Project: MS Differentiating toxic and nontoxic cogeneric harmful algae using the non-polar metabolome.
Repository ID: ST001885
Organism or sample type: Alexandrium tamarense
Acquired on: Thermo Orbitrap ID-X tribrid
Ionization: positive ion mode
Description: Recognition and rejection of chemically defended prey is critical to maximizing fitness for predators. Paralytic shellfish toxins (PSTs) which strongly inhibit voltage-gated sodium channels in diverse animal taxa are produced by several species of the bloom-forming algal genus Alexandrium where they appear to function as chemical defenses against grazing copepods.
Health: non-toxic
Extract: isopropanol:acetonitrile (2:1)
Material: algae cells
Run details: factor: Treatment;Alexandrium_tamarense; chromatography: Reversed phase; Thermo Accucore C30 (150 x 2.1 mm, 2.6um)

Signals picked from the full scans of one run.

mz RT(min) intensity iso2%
922.786 7.24 2.4e6 18
1501.967 7.24 1.7e6 53
721.578 7.24 1.5e6 10
744.654 7.24 1.0e6 -
912.765 7.24 6.3e5 40
279.159 7.24 6.2e5 -
173.449 7.24 3.4e5 -
850.692 7.25 1.5e6 18
883.621 7.25 4.5e5 -
772.685 7.25 3.7e5 -
946.786 7.26 3.0e6 24
972.802 7.26 2.3e6 25
900.708 7.26 8.5e5 28
913.620 7.26 4.1e5 -
886.750 7.26 4.0e5 -
909.637 7.26 3.7e5 38
916.739 7.27 1.8e6 28
938.781 7.27 1.4e6 -
836.734 7.27 6.0e5 -
1405.987 7.27 3.7e5 -
173.448 7.27 3.4e5 -
730.614 7.27 3.2e5 24
814.691 7.27 3.1e5 -
860.734 7.28 1.1e6 -
762.661 7.28 7.8e5 18
791.616 7.28 7.7e5 15
930.812 7.28 5.5e5 -
921.529 7.28 5.2e5 32
944.739 7.28 3.7e5 -
856.739 7.29 8.9e5 -
870.755 7.29 7.3e5 -
1452.983 7.29 3.7e5 -
978.755 7.29 3.2e5 -
1060.833 7.30 3.0e6 33
945.694 7.30 2.6e6 26
1010.817 7.30 1.9e6 38
968.770 7.30 1.2e6 -
812.677 7.30 9.8e5 -
906.812 7.30 3.2e5 -
944.828 7.30 3.1e5 -
902.723 7.30 3.1e5 -
824.713 7.31 2.6e6 18
1074.848 7.31 2.4e6 33
1018.786 7.31 2.0e6 28
838.729 7.31 1.8e6 16
1024.833 7.31 1.5e6 26
754.635 7.31 7.7e5 17
810.697 7.31 6.7e5 -
1110.848 7.31 6.2e5 54
737.608 7.31 5.7e5 -
1124.864 7.31 5.1e5 32
1011.684 7.31 4.8e5 21
1045.725 7.32 1.6e6 34
1068.802 7.32 5.7e5 36
910.750 7.32 4.5e5 -
1142.368 7.32 4.0e5 91
740.619 7.32 3.6e5 -
1016.770 7.33 1.5e6 -
1303.364 7.33 1.2e6 94
1402.968 7.33 8.8e5 50
1238.881 7.33 3.1e5 -
892.736 7.34 8.2e5 -
1317.380 7.34 3.8e5 108
1327.063 7.35 1.2e6 39
715.545 7.35 1.0e6 13
998.817 7.35 9.5e5 29
893.742 7.35 9.0e5 -
838.750 7.35 8.8e5 22
843.705 7.35 4.9e5 -
1018.828 7.35 4.4e5 39
919.679 7.35 2.4e6 24
934.786 7.35 2.3e6 24
948.801 7.35 1.8e6 27
984.802 7.35 1.2e6 24
770.666 7.36 2.0e6 14
942.755 7.36 8.4e5 -
1510.153 7.36 7.1e5 63
876.708 7.36 6.2e5 22
1473.184 7.37 6.9e5 54
1447.167 7.37 4.9e5 -
872.770 7.38 2.1e6 20
816.708 7.38 1.8e6 15
1066.786 7.38 8.5e5 35
815.696 7.39 1.2e6 -
968.760 7.40 1.3e6 -
978.755 7.40 6.1e5 -
1536.168 7.40 4.8e5 46
861.637 7.40 4.3e5 -
863.753 7.40 3.4e5 -
1616.307 7.40 3.2e5 -
868.739 7.41 2.7e6 18
994.777 7.41 6.4e5 -
1432.141 7.41 4.9e5 -
897.773 7.41 4.5e5 -
882.755 7.41 3.1e5 -
867.718 7.42 1.4e6 -
1042.786 7.42 1.3e6 31
918.738 7.42 9.1e5 -
911.653 7.42 8.6e5 24
1718.352 7.42 7.3e5 79
896.770 7.42 4.0e5 -
946.786 7.43 1.1e6 -
1644.124 7.43 8.7e5 61
1713.397 7.43 7.3e5 92
862.750 7.43 7.0e5 -
932.771 7.43 6.7e5 -
1737.397 7.43 3.6e5 86
1763.413 7.44 1.7e6 61
1377.383 7.44 1.5e6 100
1813.428 7.44 1.1e6 61
1768.368 7.44 8.9e5 79
1216.387 7.44 6.4e5 107
776.677 7.44 6.0e5 -
1787.413 7.44 5.4e5 91
961.668 7.44 4.1e5 -
1839.440 7.44 3.6e5 -
1391.399 7.44 3.6e5 -
1420.451 7.44 3.6e5 -
1508.162 7.44 3.5e5 -
1404.400 7.44 3.3e5 -
963.666 7.44 3.3e5 -
984.802 7.45 2.3e6 26
919.679 7.45 1.9e6 -
998.817 7.45 1.5e6 21
852.708 7.45 1.0e6 -
928.739 7.45 8.1e5 -
1818.384 7.45 5.5e5 78
1421.451 7.45 5.2e5 66
1380.404 7.45 3.2e5 56
1762.401 7.45 3.1e5 -
902.723 7.46 2.0e6 24
826.692 7.46 9.2e5 26
958.786 7.46 8.7e5 -
1487.200 7.46 8.6e5 41
972.801 7.46 7.0e5 -
971.710 7.46 6.3e5 -
464.373 7.46 5.2e5 -
996.802 7.46 4.1e5 -
472.436 7.46 4.0e5 -
1050.848 7.46 4.0e5 -
982.786 7.46 3.9e5 -
712.645 7.46 3.1e5 -
1571.993 7.47 6.2e5 49
1036.833 7.47 6.2e5 -
893.663 7.47 5.3e5 -
962.672 7.47 3.3e5 -
1018.786 7.47 1.7e6 30
1571.112 7.47 8.5e5 -
173.449 7.47 4.6e5 -
1544.093 7.48 2.1e6 46
1449.173 7.48 7.4e5 50
947.710 7.49 2.0e6 23
1012.833 7.49 1.5e6 26
1068.802 7.49 1.3e6 37
1409.939 7.49 8.7e5 39
971.789 7.49 8.2e5 -
970.786 7.49 7.4e5 -
819.648 7.49 7.0e5 -
738.661 7.49 4.9e5 -
902.652 7.49 3.5e5 -
1431.921 7.49 3.3e5 -
1445.154 7.49 3.1e5 -
997.726 7.50 2.2e6 20
815.547 7.50 1.7e6 13
1062.849 7.50 1.4e6 35
1026.849 7.50 1.1e6 28
1076.864 7.50 1.0e6 25
1020.802 7.50 9.2e5 27
1430.999 7.50 8.2e5 59
764.677 7.50 7.6e5 19
1570.109 7.50 7.4e5 -
885.774 7.50 4.6e5 -
916.668 7.50 3.5e5 -
940.797 7.50 3.3e5 -
734.587 7.51 2.9e6 15
717.561 7.51 1.1e6 -
899.790 7.51 3.2e5 -
1591.175 7.52 9.4e5 47
894.755 7.53 1.8e6 24
897.695 7.53 8.3e5 -
836.750 7.53 5.0e5 -
922.785 7.53 3.6e5 -
887.653 7.54 4.8e5 -
1000.833 7.55 3.1e6 25
878.723 7.55 2.1e6 20
928.739 7.55 1.7e6 19
1444.062 7.55 1.0e6 41
944.771 7.55 9.5e5 -
937.668 7.55 4.9e5 -
977.836 7.55 4.4e5 -
1470.077 7.56 1.7e6 46
945.774 7.56 1.2e6 -
962.817 7.56 8.1e5 -
173.448 7.56 5.7e5 -
1658.161 7.56 4.7e5 72
980.770 7.56 4.3e5 -
1560.204 7.56 4.1e5 -
1765.428 7.56 4.0e5 -
1568.990 7.56 3.3e5 77
1451.402 7.57 1.2e6 -
1094.817 7.57 1.0e6 31
811.622 7.57 7.6e5 -
832.739 7.57 6.3e5 -
1694.353 7.57 6.2e5 61
1639.381 7.57 5.9e5 43
1689.397 7.57 5.8e5 80
1645.340 7.57 5.5e5 -
1290.406 7.57 4.8e5 101
848.734 7.57 4.7e5 -
864.766 7.57 4.4e5 -
1563.350 7.58 1.0e6 68
545.457 7.58 4.2e5 -
1496.470 7.58 3.8e5 -
1568.306 7.58 9.6e5 73
1618.322 7.58 9.5e5 68
1501.216 7.58 6.2e5 52
1587.351 7.58 5.2e5 54
1475.200 7.58 3.6e5 -
495.441 7.58 3.4e5 -
1663.382 7.58 3.1e5 100
884.770 7.59 2.5e6 12
819.648 7.59 2.1e6 17
898.786 7.59 1.5e6 19
904.739 7.59 1.1e6 19
1613.366 7.59 9.4e5 61
846.755 7.59 9.1e5 21
1605.190 7.59 7.3e5 55
1595.006 7.59 5.4e5 88
1592.306 7.59 4.9e5 66
1644.335 7.59 4.7e5 -
861.637 7.59 4.4e5 100
173.449 7.59 4.0e5 -
868.739 7.60 1.8e6 15
802.692 7.60 8.7e5 -
1433.152 7.60 8.1e5 53
726.661 7.60 4.7e5 -
898.749 7.60 4.2e5 -
995.788 7.61 5.0e5 -
1616.380 7.61 3.1e5 -
832.697 7.62 2.7e6 22
1459.169 7.62 9.6e5 53
866.781 7.62 5.5e5 -
1573.216 7.62 4.5e5 72
1670.350 7.62 3.4e5 99
926.817 7.63 2.9e6 28
870.755 7.63 1.9e6 -
1558.129 7.63 7.0e5 37
954.754 7.63 5.5e5 -
1527.087 7.63 4.1e5 58
872.762 7.63 4.1e5 -
1720.368 7.63 4.0e5 -
934.786 7.63 3.3e5 -
823.823 7.63 3.2e5 -
920.770 7.64 2.9e6 -
1515.231 7.64 1.2e6 55
1672.176 7.64 1.0e6 66
913.668 7.64 6.6e5 23
863.653 7.64 3.2e5 -
1012.833 7.65 2.1e6 -
1455.032 7.65 1.1e6 56
1772.399 7.65 4.6e5 -
1767.443 7.65 4.5e5 77
1489.216 7.65 3.4e5 70
1026.848 7.66 1.6e6 27
970.786 7.66 9.1e5 45
1132.854 7.66 6.3e5 -
1070.817 7.67 2.8e6 34
777.604 7.67 8.9e5 -
1458.077 7.67 5.1e5 62
1496.093 7.67 4.6e5 48
1583.006 7.67 4.3e5 73
1020.801 7.67 4.2e5 -
1622.025 7.67 3.6e5 35
856.742 7.67 3.5e5 -
772.649 7.68 3.1e6 12
1120.833 7.68 1.3e6 32
1526.421 7.68 7.7e5 -
1484.093 7.68 5.0e5 55
930.755 7.68 4.1e5 -
1364.424 7.68 3.6e5 -
1621.021 7.68 3.3e5 -
1747.387 7.68 3.3e5 -
1109.873 7.68 3.1e5 -
1609.021 7.69 5.2e5 65
1697.371 7.69 4.3e5 47
1646.353 7.69 3.6e5 78
1367.423 7.69 3.5e5 -
844.739 7.70 2.7e6 22
1620.337 7.70 7.6e5 70
837.637 7.70 6.0e5 -
830.722 7.70 3.9e5 -
1641.398 7.70 3.1e5 63
1473.185 7.70 1.2e6 45
828.708 7.70 9.0e5 -
1527.421 7.70 7.6e5 67
1525.421 7.70 7.2e5 -
1672.369 7.70 6.8e5 62
1615.382 7.70 6.7e5 58
907.522 7.70 6.3e5 -
873.774 7.70 4.9e5 -
858.755 7.70 4.3e5 -
1133.857 7.70 4.2e5 -
372.319 7.70 3.6e5 -
1717.429 7.71 9.8e5 100
1722.384 7.71 9.3e5 78
1775.418 7.71 8.9e5 -
1667.413 7.71 5.4e5 75
1546.108 7.71 4.4e5 59
1163.762 7.71 4.4e5 -
1743.444 7.71 3.8e5 -
1748.396 7.71 3.4e5 -
896.771 7.72 2.0e6 -
1433.015 7.72 5.7e5 41
1671.038 7.72 5.4e5 65
872.770 7.72 5.0e5 -
889.668 7.72 4.0e5 -
890.781 7.72 3.7e5 -
1769.459 7.73 1.3e6 83
939.684 7.73 8.1e5 -
940.796 7.73 4.6e5 -
874.786 7.73 3.7e5 -
937.805 7.73 3.1e5 -
1819.476 7.74 2.7e6 87
1014.848 7.74 1.5e6 16
975.820 7.74 1.5e6 -
974.817 7.74 1.2e6 -
906.756 7.74 1.1e6 -
1029.868 7.74 7.7e5 -
1028.864 7.74 7.2e5 -
573.488 7.74 5.7e5 -
1681.059 7.74 5.4e5 96
959.782 7.74 5.3e5 -
1768.449 7.74 4.8e5 -
941.683 7.74 3.2e5 -
1869.491 7.75 3.0e6 97
810.755 7.75 2.7e6 20
824.771 7.75 1.7e6 -
1064.864 7.75 1.5e6 31
804.708 7.75 1.3e6 -
1824.431 7.75 9.3e5 -
1024.833 7.75 8.3e5 -
960.802 7.75 8.1e5 -
949.726 7.75 6.2e5 -
998.806 7.75 6.0e5 -
1774.414 7.75 5.5e5 -
1041.713 7.75 4.6e5 -
623.504 7.75 4.3e5 -
1895.506 7.75 4.3e5 106
1011.820 7.75 3.4e5 -
480.396 7.75 3.4e5 -
1845.490 7.75 3.3e5 -
982.786 7.75 3.2e5 -
1793.460 7.75 3.1e5 -
1919.507 7.76 1.2e6 104
1078.880 7.76 1.1e6 44
854.724 7.76 1.0e6 -
173.448 7.76 9.8e5 -
956.771 7.76 8.6e5 30
836.770 7.76 7.9e5 -
999.741 7.76 7.8e5 30
1874.446 7.76 7.8e5 -
1022.818 7.76 6.8e5 -
924.801 7.76 6.7e5 -
850.786 7.76 6.5e5 -
1924.461 7.76 5.0e5 80
992.700 7.76 4.9e5 -
1146.849 7.76 4.8e5 -
473.431 7.76 4.8e5 -
1472.209 7.76 4.6e5 -
1000.833 7.76 4.3e5 -
1435.158 7.77 1.1e6 61
880.739 7.77 7.2e5 -
745.632 7.77 7.0e5 -
756.690 7.77 6.4e5 -
1475.103 7.77 3.8e5 -
1945.522 7.77 3.3e5 -
672.596 7.78 2.7e6 -
996.802 7.78 2.4e6 -
1134.870 7.78 1.0e6 31
989.700 7.78 9.4e5 51
1010.817 7.78 5.5e5 -
940.687 7.78 5.3e5 -
1332.983 7.78 3.7e5 -
771.648 7.78 3.4e5 -
655.570 7.78 3.2e5 -
916.739 7.79 2.3e6 -
1472.093 7.79 1.9e6 54
820.738 7.79 1.1e6 -
1498.108 7.80 2.6e6 54
1597.022 7.80 1.7e6 65
747.608 7.80 4.0e5 -
1643.508 7.80 3.5e5 76
1698.383 7.80 3.5e5 -
1421.039 7.80 3.2e5 58
1748.400 7.80 3.2e5 77
1623.037 7.81 2.4e6 73
820.739 7.81 1.8e6 -
907.522 7.81 4.8e5 -
1599.440 7.81 4.7e5 -
1160.885 7.81 3.5e5 -
